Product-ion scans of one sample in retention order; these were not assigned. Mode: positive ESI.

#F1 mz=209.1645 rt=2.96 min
strong (>30%): 131.116 209.164
medium (5-30%): 91.055 111.093 135.054 152.108 167.106 177.162 180.101 189.162

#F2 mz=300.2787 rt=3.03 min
strong (>30%): 300.276
medium (5-30%): 140.073 146.057 179.960 197.101 210.145 223.946 264.233 267.028 277.073

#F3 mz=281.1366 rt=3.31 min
strong (>30%): 281.134
medium (5-30%): 95.083 193.084 205.130 223.095 279.191
weak (<5%): 105.070 106.040 230.997 279.090

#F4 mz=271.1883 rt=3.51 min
strong (>30%): 271.187
medium (5-30%): 107.962 156.896 160.121 187.039 194.990 223.131 233.184 268.279 269.148

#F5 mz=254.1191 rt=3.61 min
strong (>30%): 254.118
medium (5-30%): 167.088 195.138 210.139 217.192 234.118 252.109
weak (<5%): 122.094 133.106 177.127

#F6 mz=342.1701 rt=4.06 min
strong (>30%): 342.169
medium (5-30%): 99.992 143.090 152.136 168.954 196.138 197.989 244.080 263.064 303.206

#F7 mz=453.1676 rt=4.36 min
strong (>30%): 453.168
medium (5-30%): 133.982 185.077 271.125 310.156 336.321 376.906 378.399 393.314 451.283

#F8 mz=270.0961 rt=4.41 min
strong (>30%): 161.047 239.964 241.964 270.095
medium (5-30%): 117.057 144.044 145.086 197.975 223.953 267.994

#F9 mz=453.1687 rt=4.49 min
strong (>30%): 453.166
medium (5-30%): 131.052 155.892 196.169 226.198 231.170 273.108 305.251 411.835 451.283

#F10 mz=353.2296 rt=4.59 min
strong (>30%): 165.086 235.128 353.228
medium (5-30%): 188.102 216.055 236.131 280.166 335.216 336.225 351.210

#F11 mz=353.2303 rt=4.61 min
strong (>30%): 165.088 235.129 353.226
medium (5-30%): 151.942 166.090 172.114 207.138 223.133 335.216 351.212

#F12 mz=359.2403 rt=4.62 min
strong (>30%): 359.239
medium (5-30%): 218.870 219.097 261.144 262.004 266.176 279.091 284.038 321.154 357.204

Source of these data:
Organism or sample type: Cyanobacteria
MS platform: maXis
Preparation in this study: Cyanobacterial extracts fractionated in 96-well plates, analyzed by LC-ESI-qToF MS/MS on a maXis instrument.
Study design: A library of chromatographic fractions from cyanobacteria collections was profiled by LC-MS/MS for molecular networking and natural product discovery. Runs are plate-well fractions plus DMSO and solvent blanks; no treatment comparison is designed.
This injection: method: LC-ESI-qToF MS/MS, maXis
Study: Cyanobacteria
Accession: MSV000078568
